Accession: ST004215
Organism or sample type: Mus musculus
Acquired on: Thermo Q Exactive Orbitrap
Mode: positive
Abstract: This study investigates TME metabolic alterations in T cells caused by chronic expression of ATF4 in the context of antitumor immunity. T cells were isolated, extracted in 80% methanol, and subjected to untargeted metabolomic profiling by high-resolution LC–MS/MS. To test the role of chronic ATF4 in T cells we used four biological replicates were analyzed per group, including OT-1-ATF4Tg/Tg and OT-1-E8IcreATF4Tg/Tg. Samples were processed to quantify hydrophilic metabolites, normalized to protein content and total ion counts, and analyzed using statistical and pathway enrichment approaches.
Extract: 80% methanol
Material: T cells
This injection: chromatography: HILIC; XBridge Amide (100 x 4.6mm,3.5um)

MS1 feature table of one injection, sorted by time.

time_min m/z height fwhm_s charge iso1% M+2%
12.56 433.0287 2.4e5 39 - - -
12.56 64.0183 2.4e5 10 - - -
12.56 496.9574 1.1e5 54 - - -
12.56 64.0213 1.0e5 12 - - -
12.56 410.9389 9.9e4 16 - - -
12.58 540.9477 4.8e5 51 - - -
12.58 105.0462 2.1e5 21 - - -
12.58 226.1185 1.3e5 35 - - -
12.58 414.9543 1.1e5 8 - - -
12.61 332.9515 2.8e5 53 - - -
12.61 202.9432 1.5e5 10 - - -
12.61 164.9298 1.3e5 38 - - -
12.61 624.9288 1.3e5 7 - - -
12.61 398.9231 1.3e5 12 - - -
12.61 480.9254 1.1e5 10 - - -
12.61 542.9269 1.0e5 7 - - -
12.61 706.9305 9.8e4 8 - - -
12.64 272.9567 5.0e5 12 - - -
12.64 104.0083 2.8e5 64 - - -
12.64 520.9448 2.2e5 7 - - -
12.64 150.9766 1.3e5 23 - - -
12.64 246.9328 1.3e5 7 - - -
12.64 438.9418 1.3e5 10 - - -
12.64 266.9225 9.3e4 12 - - -
12.64 236.9978 9.3e4 22 - - -
12.64 354.9587 8.4e4 10 - - -
12.64 199.1440 8.3e4 18 - - -
12.64 258.9799 6.3e4 15 - - -
12.64 67.0417 6.1e4 89 - - -
12.64 522.9244 5.4e4 10 - - -
12.67 132.0965 2.5e5 13 - - -
12.67 296.9175 2.5e5 17 - - -
12.67 234.9173 2.4e5 15 - - -
12.67 117.1022 1.4e5 133 - - -
12.67 218.9429 9.3e4 34 - - -
12.67 310.9123 8.6e4 10 - - -
12.67 378.9206 8.1e4 12 - - -
12.67 524.9036 7.6e4 12 - - -
12.69 122.9455 1.4e5 32 - - -
12.69 82.0480 7.1e4 282 - - -
